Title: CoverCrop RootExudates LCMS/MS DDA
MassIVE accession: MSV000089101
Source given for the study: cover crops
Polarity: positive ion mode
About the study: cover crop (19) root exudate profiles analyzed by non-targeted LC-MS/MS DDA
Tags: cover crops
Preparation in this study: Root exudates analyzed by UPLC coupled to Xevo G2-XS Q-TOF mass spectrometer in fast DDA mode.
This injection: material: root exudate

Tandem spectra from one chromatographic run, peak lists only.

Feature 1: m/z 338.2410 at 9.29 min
idx,Ion m/z,Intensity
1,83.087,154
2,109.060,100
3,109.099,509
4,111.118,111
5,119.084,84
6,128.152,91
7,135.086,134
8,137.096,803
9,137.140,91
10,154.125,129
11,155.109,1000
12,156.116,95
13,189.099,84
14,191.146,102
15,193.163,253
16,194.197,91
17,210.185,249
18,213.151,199
19,223.153,140
20,224.155,124
21,231.109,75
22,235.138,238
23,236.199,232
24,236.213,112
25,238.182,262
26,279.241,100
27,295.034,161
28,320.257,147

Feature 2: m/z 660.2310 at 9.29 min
idx,Ion m/z,Intensity
1,133.085,38
2,149.023,165
3,188.076,69
4,207.066,1000
5,208.068,96
6,230.118,63
7,230.129,43
8,288.153,32
9,288.166,165
10,306.170,59
11,336.075,70
12,336.089,347
13,337.088,31
14,354.099,34
15,394.128,77
16,436.168,33
17,436.181,35
18,494.222,104
19,495.221,68
20,625.318,31

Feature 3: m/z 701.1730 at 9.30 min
idx,Ion m/z,Intensity
1,105.039,65
2,207.062,119
3,207.069,44
4,207.084,91
5,229.049,469
6,230.047,64
7,230.058,79
8,230.157,36
9,247.097,44
10,272.175,42
11,301.096,53
12,307.127,63
13,357.151,38
14,413.128,78
15,435.103,91
16,436.120,80
17,456.301,39
18,513.196,49
19,546.229,41
20,561.197,41
21,601.134,1000
22,602.133,224
23,602.159,57
24,656.293,61
25,661.343,44
26,661.361,40
27,684.410,38
28,692.862,43

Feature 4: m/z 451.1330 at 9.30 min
idx,Ion m/z,Intensity
1,112.111,920
2,126.138,507
3,142.939,507
4,161.027,1000
5,163.112,427
6,167.075,707
7,182.155,415
8,189.013,360
9,203.062,400
10,210.121,373
11,232.153,507
12,248.199,640
13,248.214,813
14,292.228,387
15,301.145,387
16,306.123,373
17,310.730,573
18,320.222,493
19,334.251,507
20,351.124,907
21,368.256,693
22,375.228,533
23,375.671,653
24,387.299,638
25,391.266,507
26,405.350,453
27,411.308,387
28,433.332,627

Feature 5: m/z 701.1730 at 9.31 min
idx,Ion m/z,Intensity
1,117.093,137
2,185.063,69
3,229.047,612
4,307.114,91
5,320.183,59
6,327.343,81
7,357.155,109
8,363.188,57
9,368.144,78
10,435.105,122
11,453.149,56
12,514.178,72
13,559.816,80
14,567.339,59
15,570.965,77
16,584.401,69
17,601.131,1000
18,602.135,260
19,602.650,81
20,630.390,66
21,641.144,55
22,660.314,80
23,660.347,105

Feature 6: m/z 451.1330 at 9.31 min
idx,Ion m/z,Intensity
1,107.050,731
2,132.012,323
3,133.103,312
4,159.115,538
5,195.119,323
6,210.186,387
7,212.169,699
8,227.206,484
9,242.121,538
10,246.207,387
11,249.199,1000
12,250.208,333
13,303.219,430
14,320.223,408
15,350.237,355
16,353.201,387
17,368.257,441
18,369.150,516
19,369.261,828
20,370.170,452
21,370.293,451
22,370.304,344
23,393.194,366
24,405.316,387
25,411.206,408
26,411.219,556
27,415.304,707
28,434.291,452

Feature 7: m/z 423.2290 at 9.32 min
idx,Ion m/z,Intensity
1,53.962,144
2,166.091,123
3,190.056,192
4,194.149,134
5,215.106,144
6,216.115,508
7,216.125,133
8,233.146,240
9,256.081,130
10,261.193,192
11,262.189,202
12,282.252,233
13,290.128,130
14,306.211,168
15,311.119,140
16,341.183,130
17,361.364,182
18,365.177,233
19,366.165,134
20,367.174,261
21,367.189,280
22,368.189,137
23,394.211,1000
24,394.231,396
25,395.217,438
26,405.305,209
27,405.326,174
28,423.235,465

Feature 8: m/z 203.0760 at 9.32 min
idx,Ion m/z,Intensity
1,91.053,186
2,105.071,974
3,117.070,223
4,119.086,154
5,121.065,709
6,122.067,136
7,128.062,339
8,129.072,283
9,131.050,252
10,133.096,193
11,133.105,346
12,141.070,348
13,142.079,776
14,143.083,171
15,145.064,806
16,145.072,174
17,146.073,986
18,147.079,246
19,152.062,198
20,160.052,237
21,160.087,238
22,161.097,1000
23,169.067,278
24,170.066,162
25,170.078,308
26,174.070,469
27,175.073,205
28,185.097,406

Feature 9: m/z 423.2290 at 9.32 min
idx,Ion m/z,Intensity
1,115.080,176
2,123.080,256
3,125.064,204
4,216.113,332
5,241.157,156
6,273.242,176
7,290.138,504
8,296.160,252
9,307.184,160
10,312.162,344
11,341.166,424
12,341.273,160
13,342.184,316
14,342.280,160
15,362.157,164
16,365.171,232
17,365.226,160
18,367.183,441
19,377.301,164
20,378.294,160
21,394.209,1000
22,394.226,587
23,395.226,268
24,405.292,176
25,405.320,160
26,406.231,152
27,407.133,176
28,423.224,208

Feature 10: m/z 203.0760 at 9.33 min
idx,Ion m/z,Intensity
1,91.055,179
2,105.070,776
3,117.071,192
4,119.085,156
5,121.067,571
6,128.062,409
7,129.069,393
8,131.050,269
9,133.065,237
10,133.100,269
11,133.111,187
12,141.069,424
13,142.078,925
14,145.065,1000
15,146.072,971
16,147.075,161
17,147.085,250
18,158.075,163
19,159.081,216
20,161.096,930
21,161.105,236
22,169.066,333
23,170.070,383
24,170.080,191
25,173.065,202
26,174.068,462
27,175.078,282
28,185.096,525

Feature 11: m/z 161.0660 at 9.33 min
idx,Ion m/z,Intensity
1,77.039,169
2,79.056,104
3,91.054,203
4,93.069,118
5,103.054,304
6,103.061,119
7,105.070,943
8,106.077,50
9,107.052,43
10,115.056,239
11,115.061,71
12,116.065,135
13,117.069,230
14,119.088,43
15,121.066,1000
16,127.055,134
17,128.061,302
18,129.068,60
19,131.049,837
20,131.085,34
21,131.092,57
22,132.052,180
23,133.067,53
24,133.102,159
25,143.087,81
26,145.065,734
27,146.073,936
28,147.071,34

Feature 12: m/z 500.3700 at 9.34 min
idx,Ion m/z,Intensity
1,110.036,31
2,126.059,147
3,135.083,33
4,144.070,35
5,208.133,193
6,210.082,69
7,345.237,40
8,384.295,34
9,405.257,61
10,409.080,31
11,464.375,455
12,465.364,109
13,465.387,55
14,482.384,1000
15,483.377,121
16,483.396,248

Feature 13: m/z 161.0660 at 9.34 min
idx,Ion m/z,Intensity
1,77.039,176
2,79.052,40
3,91.052,67
4,91.057,181
5,93.072,31
6,103.056,247
7,105.070,878
8,106.074,35
9,115.055,122
10,116.061,46
11,116.069,72
12,117.070,227
13,117.080,53
14,118.078,50
15,121.066,609
16,127.056,297
17,128.063,237
18,129.068,43
19,131.050,808
20,132.050,53
21,132.061,44
22,133.101,112
23,143.093,84
24,145.067,549
25,146.075,1000

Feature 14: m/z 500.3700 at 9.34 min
idx,Ion m/z,Intensity
1,126.053,105
2,126.063,35
3,127.066,41
4,208.134,374
5,226.146,32
6,244.157,53
7,331.208,39
8,464.371,499
9,465.376,193
10,482.386,1000
11,483.390,164

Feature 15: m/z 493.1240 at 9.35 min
idx,Ion m/z,Intensity
1,112.108,119
2,169.034,85
3,207.067,153
4,219.072,91
5,220.055,88
6,234.068,188
7,259.102,106
8,280.174,73
9,287.131,101
10,301.021,95
11,314.031,71
12,331.046,114
13,337.056,132
14,337.225,69
15,339.140,142
16,357.164,88
17,369.093,134
18,370.113,275
19,371.099,732
20,371.114,257
21,410.124,69
22,411.123,221
23,411.140,634
24,412.124,1000
25,412.186,121
26,453.172,77
27,465.322,84
28,475.287,73

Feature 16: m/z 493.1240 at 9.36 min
idx,Ion m/z,Intensity
1,199.152,199
2,219.060,114
3,220.047,161
4,221.067,138
5,234.073,202
6,289.149,132
7,314.053,119
8,337.046,117
9,337.058,135
10,351.138,114
11,369.080,126
12,369.123,141
13,370.105,384
14,371.085,224
15,371.101,1000
16,395.203,155
17,411.079,114
18,411.120,133
19,411.135,553
20,411.161,158
21,411.183,252
22,412.123,847
23,412.144,278
24,412.172,246
25,413.126,129
26,449.301,117
27,453.237,208
28,453.308,214

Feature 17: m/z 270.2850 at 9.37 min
idx,Ion m/z,Intensity
1,57.071,625
2,69.071,127
3,69.077,97
4,71.086,1000
5,72.092,97
6,79.054,116
7,80.058,100
8,85.099,98
9,85.107,428
10,95.082,168
11,95.088,117
12,106.067,115
13,107.052,119
14,109.105,92
15,117.066,108
16,143.087,108
17,145.107,148
18,157.087,183
19,172.078,111
20,175.090,92
21,175.098,149
22,185.122,396
23,198.124,197
24,200.111,100
25,213.132,143
26,227.186,151
27,242.186,100
28,252.173,124

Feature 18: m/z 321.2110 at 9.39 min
idx,Ion m/z,Intensity
1,121.100,383
2,122.108,330
3,138.059,253
4,143.067,414
5,146.087,192
6,149.102,314
7,159.114,221
8,159.121,1000
9,160.098,322
10,166.052,222
11,175.149,322
12,179.107,307
13,204.986,207
14,210.126,345
15,225.165,399
16,230.039,238
17,236.137,238
18,238.100,261
19,238.174,322
20,241.197,207
21,244.998,230
22,263.198,399
23,275.248,199
24,279.109,399
25,281.064,437
26,293.277,330
27,303.237,706
28,303.287,307

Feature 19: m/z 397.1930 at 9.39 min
idx,Ion m/z,Intensity
1,113.072,53
2,121.101,48
3,145.066,46
4,172.139,38
5,175.155,31
6,203.146,50
7,225.130,32
8,231.146,141
9,260.217,56
10,294.149,34
11,315.293,39
12,316.197,37
13,351.202,48
14,357.147,1000

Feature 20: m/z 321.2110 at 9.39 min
idx,Ion m/z,Intensity
1,93.075,885
2,109.108,371
3,112.122,357
4,117.069,528
5,135.124,343
6,141.067,429
7,145.100,343
8,147.108,343
9,149.137,443
10,150.099,443
11,152.111,343
12,153.002,1000
13,154.081,429
14,166.089,643
15,177.118,386
16,199.007,728
17,201.074,357
18,209.133,343
19,213.114,357
20,222.121,386
21,230.125,343
22,235.136,386
23,238.177,685
24,253.109,528
25,279.191,914
26,280.258,414
27,294.186,357
28,307.233,371

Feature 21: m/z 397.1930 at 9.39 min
idx,Ion m/z,Intensity
1,109.069,43
2,118.973,31
3,121.023,46
4,167.039,36
5,203.138,42
6,203.152,58
7,231.142,174
8,231.155,80
9,233.130,38
10,244.225,32
11,297.277,35
12,301.264,49
13,315.194,32
14,357.146,1000
15,357.209,42
16,380.247,31
17,397.196,290

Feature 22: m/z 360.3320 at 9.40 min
idx,Ion m/z,Intensity
1,91.052,56
2,91.057,53
3,117.066,42
4,117.074,48
5,119.086,1000
6,120.087,31
7,223.112,100
8,240.271,251
9,251.145,207

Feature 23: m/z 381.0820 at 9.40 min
idx,Ion m/z,Intensity
1,89.065,142
2,91.057,257
3,112.111,568
4,123.114,148
5,125.065,153
6,137.103,148
7,156.143,180
8,181.127,148
9,203.112,208
10,218.202,229
11,223.142,213
12,229.045,372
13,233.120,148
14,237.006,355
15,238.221,279
16,240.264,169
17,254.872,388
18,257.164,224
19,265.138,158
20,290.166,268
21,300.229,361
22,327.046,202
23,341.095,1000
24,341.198,167
25,341.211,578
26,341.224,169
27,364.306,208
28,375.023,180

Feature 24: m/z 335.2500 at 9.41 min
idx,Ion m/z,Intensity
1,71.083,106
2,85.105,179
3,89.056,101
4,89.062,351
5,97.098,97
6,100.114,86
7,109.102,140
8,121.105,109
9,137.101,215
10,142.049,104
11,145.098,131
12,147.117,77
13,151.050,125
14,163.134,106
15,167.106,120
16,178.130,95
17,180.103,383
18,198.115,469
19,203.080,172
20,223.156,106
21,245.233,93
22,264.158,163
23,271.987,111
24,278.166,97
25,279.164,95
26,280.191,1000
27,318.260,125
28,335.251,111

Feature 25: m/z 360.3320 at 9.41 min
idx,Ion m/z,Intensity
1,91.055,131
2,105.032,47
3,117.074,68
4,119.086,1000
5,120.094,98
6,182.080,39
7,195.113,60
8,209.097,40
9,223.112,31
10,237.128,34
11,240.268,248
12,240.282,65
13,251.144,502
14,268.305,41
15,279.140,65

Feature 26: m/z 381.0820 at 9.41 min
idx,Ion m/z,Intensity
1,109.105,789
2,112.116,585
3,139.052,381
4,140.044,238
5,155.062,286
6,164.080,292
7,172.178,211
8,177.160,272
9,209.082,279
10,214.116,299
11,237.014,320
12,241.138,224
13,253.256,1000
14,254.864,279
15,256.173,395
16,259.097,245
17,269.092,354
18,289.121,252
19,291.119,259
20,295.047,272
21,321.241,265
22,336.329,218
23,340.176,299
24,341.098,710
25,341.182,449
26,341.208,415
27,364.281,265
28,364.334,490

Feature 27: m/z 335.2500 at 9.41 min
idx,Ion m/z,Intensity
1,71.019,117
2,71.086,87
3,81.073,153
4,85.102,68
5,89.062,253
6,91.059,83
7,107.074,78
8,107.090,64
9,109.101,74
10,112.108,121
11,119.087,112
12,121.102,72
13,125.096,83
14,137.132,93
15,163.083,74
16,175.153,100
17,180.104,121
18,181.088,89
19,192.153,166
20,198.113,366
21,254.178,126
22,264.163,79
23,275.262,70
24,280.191,1000
25,293.253,66
26,295.165,79
27,295.202,100
28,318.145,87

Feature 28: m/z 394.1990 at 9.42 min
idx,Ion m/z,Intensity
1,100.038,83
2,214.252,51
3,296.260,1000
4,297.263,83
5,310.309,75
6,394.203,34

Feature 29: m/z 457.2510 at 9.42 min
idx,Ion m/z,Intensity
1,100.118,73
2,110.112,90
3,128.072,78
4,131.059,72
5,150.139,70
6,171.014,75
7,190.054,105
8,235.242,82
9,240.143,68
10,261.119,82
11,293.181,73
12,313.172,100
13,313.240,68
14,319.182,106
15,335.155,1000
16,338.255,88
17,360.278,70
18,375.164,72
19,376.182,408
20,399.241,72
21,417.216,171
22,422.326,130
23,448.301,100

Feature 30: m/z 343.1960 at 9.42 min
idx,Ion m/z,Intensity
1,91.053,264
2,93.074,273
3,101.065,307
4,105.035,1000
5,123.088,215
6,129.071,331
7,136.115,438
8,159.114,273
9,161.032,322
10,162.127,248
11,163.069,365
12,163.079,849
13,163.088,479
14,166.081,240
15,177.076,256
16,203.071,471
17,233.106,496
18,236.078,231
19,251.160,223
20,258.231,223
21,260.141,545
22,268.300,645
23,269.226,248
24,275.112,471
25,284.232,355
26,295.216,264
27,325.170,331
28,326.219,248

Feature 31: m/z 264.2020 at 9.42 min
idx,Ion m/z,Intensity
1,81.069,184
2,95.082,112
3,107.087,195
4,109.068,133
5,112.072,109
6,120.085,124
7,121.033,183
8,121.104,231
9,122.916,107
10,123.119,130
11,134.058,89
12,134.113,136
13,135.126,124
14,149.021,432
15,149.030,275
16,159.109,86
17,162.120,89
18,182.155,790
19,192.138,86
20,193.104,101
21,194.160,115
22,208.101,112
23,208.180,109
24,222.129,562
25,235.139,1000
26,236.133,127
27,249.059,290
28,249.141,216

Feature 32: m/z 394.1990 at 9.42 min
idx,Ion m/z,Intensity
1,72.047,48
2,85.077,39
3,98.103,32
4,98.988,95
5,100.037,83
6,100.042,44
7,100.048,61
8,109.108,34
9,117.064,30
10,119.091,41
11,148.008,38
12,161.021,38
13,207.185,43
14,214.257,187
15,231.211,36
16,235.094,32
17,294.235,38
18,296.258,1000
19,296.275,170
20,297.091,32
21,297.262,173
22,297.281,37
23,310.310,69
24,348.707,30
25,376.211,47
26,377.271,36

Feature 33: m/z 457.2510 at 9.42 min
idx,Ion m/z,Intensity
1,133.097,32
2,306.225,34
3,324.165,35
4,335.154,1000
5,375.156,44
6,376.178,313
7,439.284,38

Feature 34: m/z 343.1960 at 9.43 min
idx,Ion m/z,Intensity
1,105.031,407
2,105.037,1000
3,107.050,324
4,107.084,293
5,131.050,262
6,134.101,216
7,145.041,747
8,159.045,355
9,161.134,308
10,163.088,709
11,163.150,339
12,165.166,231
13,176.150,246
14,176.157,262
15,179.081,231
16,215.111,254
17,217.189,277
18,224.138,223
19,227.178,270
20,261.113,462
21,261.251,262
22,262.146,223
23,268.303,329
24,279.180,378
25,283.169,223
26,284.322,324
27,325.207,247
28,326.347,578

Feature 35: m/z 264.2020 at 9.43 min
idx,Ion m/z,Intensity
1,71.083,229
2,93.067,220
3,95.085,253
4,107.084,210
5,121.105,482
6,124.080,176
7,132.085,146
8,135.122,229
9,149.020,600
10,149.031,420
11,149.137,171
12,150.980,185
13,163.057,156
14,182.151,556
15,182.159,819
16,186.914,146
17,196.977,244
18,207.110,395
19,222.125,810
20,222.141,194
21,223.141,273
22,234.127,293
23,235.140,1000
24,236.148,151
25,247.135,386
26,248.150,277
27,249.159,537
28,249.185,166

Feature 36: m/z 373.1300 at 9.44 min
idx,Ion m/z,Intensity
1,60.056,149
2,83.090,163
3,91.058,126
4,95.083,177
5,100.123,130
6,107.087,154
7,147.122,130
8,150.139,126
9,173.102,130
10,176.118,210
11,181.135,140
12,188.917,158
13,191.101,186
14,203.179,186
15,209.197,926
16,209.208,1000
17,210.201,265
18,219.118,270
19,254.295,168
20,259.149,182
21,281.162,191
22,283.208,200
23,286.188,135
24,291.279,548
25,291.304,326
26,292.286,489
27,299.146,168
28,341.202,158

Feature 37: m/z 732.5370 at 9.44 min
idx,Ion m/z,Intensity
1,59.046,48
2,101.094,71
3,115.075,93
4,117.093,602
5,175.135,587
6,233.177,278
7,234.186,32
8,291.225,67
9,349.275,220
10,367.264,54
11,379.204,36
12,383.110,36
13,417.291,41
14,527.816,33
15,531.901,57
16,578.297,32
17,621.501,36
18,628.692,35
19,655.244,35
20,691.306,1000
21,692.310,737
22,693.266,128
23,693.295,123
24,693.325,131
25,693.392,36
26,715.527,80

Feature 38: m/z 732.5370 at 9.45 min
idx,Ion m/z,Intensity
1,103.073,60
2,115.077,63
3,117.091,731
4,117.097,268
5,118.093,43
6,157.118,54
7,175.132,582
8,176.141,67
9,233.178,481
10,251.194,71
11,283.119,45
12,291.222,86
13,349.258,103
14,367.273,65
15,383.263,37
16,447.260,40
17,472.354,45
18,483.347,57
19,690.481,63
20,691.304,1000
21,691.329,204
22,691.418,45
23,692.319,633
24,693.275,685
25,693.333,84
26,715.543,48
27,716.526,99
28,732.536,190

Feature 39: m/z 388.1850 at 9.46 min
idx,Ion m/z,Intensity
1,112.113,71
2,121.030,32
3,124.076,50
4,125.060,180
5,137.058,30
6,153.053,30
7,165.056,556
8,166.060,35
9,175.038,45
10,207.066,402
11,244.096,115
12,245.083,233
13,246.088,48
14,248.133,30
15,249.114,167
16,274.108,81
17,276.126,253
18,277.108,1000
19,278.108,83
20,306.135,827
21,307.133,71
22,307.147,56

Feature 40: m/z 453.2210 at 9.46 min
idx,Ion m/z,Intensity
1,112.109,45
2,123.049,42
3,133.106,35
4,138.066,1000
5,225.112,70
6,226.221,46
7,237.101,109
8,237.115,248
9,238.120,229
10,239.119,157
11,239.130,423
12,240.121,33
13,252.143,30
14,299.026,45
15,299.086,46
16,333.169,42
17,351.124,99
18,353.194,51
19,357.140,41
20,363.119,60
21,371.170,68
22,371.191,32
23,372.162,36
24,398.285,66
25,419.272,42
26,436.248,33

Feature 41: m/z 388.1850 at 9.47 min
idx,Ion m/z,Intensity
1,83.014,48
2,112.115,45
3,121.028,33
4,124.078,49
5,125.061,177
6,153.055,41
7,165.055,656
8,175.040,66
9,179.034,34
10,207.065,365
11,208.070,35
12,217.087,31
13,244.094,64
14,244.104,35
15,245.081,204
16,246.115,39
17,249.113,193
18,274.109,81
19,276.124,178
20,277.107,1000
21,278.112,130
22,306.134,873
23,307.138,140

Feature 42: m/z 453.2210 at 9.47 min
idx,Ion m/z,Intensity
1,69.068,32
2,138.066,1000
3,139.066,47
4,139.074,60
5,149.021,33
6,190.115,39
7,208.171,37
8,210.060,36
9,237.102,115
10,237.115,319
11,238.108,49
12,238.124,53
13,239.126,344
14,239.141,74
15,320.234,37
16,331.150,32
17,353.175,33
18,356.187,42
19,361.294,34
20,362.178,32
21,371.151,52
22,412.168,37
23,413.230,32
24,413.272,62

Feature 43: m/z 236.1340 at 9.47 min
idx,Ion m/z,Intensity
1,193.112,43
2,206.118,213
3,220.134,268
4,221.141,1000
5,222.147,102

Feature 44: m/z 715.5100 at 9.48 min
idx,Ion m/z,Intensity
1,59.049,97
2,59.054,44
3,99.090,30
4,101.095,35
5,115.075,39
6,117.094,1000
7,175.133,692
8,175.142,254
9,229.056,31
10,233.177,225
11,309.222,35
12,309.245,46
13,499.168,31
14,575.526,36
15,577.402,38
16,618.415,76
17,634.361,32
18,675.309,31
19,697.426,63

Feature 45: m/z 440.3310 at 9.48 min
idx,Ion m/z,Intensity
1,71.088,65
2,85.102,74
3,89.060,600
4,89.067,266
5,100.121,88
6,110.060,71
7,111.041,68
8,111.048,85
9,112.115,73
10,128.069,114
11,129.076,55
12,133.086,673
13,138.064,55
14,162.143,63
15,177.117,85
16,210.150,431
17,213.197,65
18,239.096,58
19,257.133,84
20,283.198,74
21,294.277,90
22,312.288,115
23,357.143,193
24,357.158,78
25,358.129,60
26,358.154,1000
27,359.147,427
28,400.290,101

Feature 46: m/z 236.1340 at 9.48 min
idx,Ion m/z,Intensity
1,193.108,36
2,206.118,232
3,220.135,262
4,221.141,1000
5,222.145,95

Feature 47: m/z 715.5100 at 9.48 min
idx,Ion m/z,Intensity
1,59.050,89
2,115.072,64
3,115.080,104
4,117.092,1000
5,133.089,40
6,159.141,36
7,175.133,520
8,175.144,128
9,191.134,39
10,233.167,62
11,233.179,115
12,350.269,33
13,474.260,35
14,558.316,32
15,611.682,35
16,639.370,39
17,675.343,43

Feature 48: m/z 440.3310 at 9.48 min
idx,Ion m/z,Intensity
1,85.101,61
2,85.106,64
3,89.054,103
4,89.062,418
5,100.113,90
6,109.106,62
7,112.111,42
8,128.071,69
9,133.085,283
10,133.094,43
11,134.088,46
12,151.099,52
13,151.110,61
14,177.110,103
15,189.023,53
16,210.148,289
17,213.187,44
18,222.164,62
19,234.125,45
20,283.175,43
21,294.282,96
22,312.305,86
23,343.201,55
24,353.089,106
25,357.140,112
26,358.152,1000
27,358.217,43
28,359.150,240

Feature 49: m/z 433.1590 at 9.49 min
idx,Ion m/z,Intensity
1,71.012,117
2,127.087,250
3,149.018,158
4,149.027,167
5,190.203,154
6,251.134,121
7,266.124,233
8,272.205,167
9,285.206,121
10,286.168,171
11,288.194,146
12,333.083,188
13,333.188,171
14,335.212,125
15,338.023,175
16,350.129,171
17,351.132,1000
18,351.208,204
19,351.242,121
20,351.279,229
21,352.146,363
22,362.128,138
23,376.215,171
24,377.042,125
25,392.197,187
26,399.329,138
27,415.291,162
28,415.311,225

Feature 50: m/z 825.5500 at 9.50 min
idx,Ion m/z,Intensity
1,149.024,83
2,189.056,40
3,207.057,46
4,207.066,146
5,207.077,39
6,208.067,12
7,208.074,15
8,229.091,13
9,247.094,31
10,247.105,38
11,248.097,14
12,355.083,167
13,356.086,57
14,395.115,21
15,413.123,119
16,414.126,25
17,414.145,29
18,453.153,35
19,619.192,22
20,620.171,15
21,620.201,27
22,659.224,18
23,767.197,113
24,767.222,54
25,768.208,169
26,769.206,14
27,808.384,11
28,825.556,1000

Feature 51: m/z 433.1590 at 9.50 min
idx,Ion m/z,Intensity
1,132.075,427
2,149.022,689
3,161.118,145
4,169.040,145
5,187.162,324
6,201.994,150
7,207.061,155
8,215.001,469
9,216.080,235
10,230.079,236
11,242.105,183
12,248.128,145
13,284.096,155
14,284.173,277
15,307.308,249
16,313.181,145
17,322.215,211
18,334.210,164
19,337.020,178
20,346.289,286
21,351.129,1000
22,351.153,196
23,351.268,155
24,352.143,328
25,388.798,258
26,415.379,155
27,416.287,249
28,416.312,174
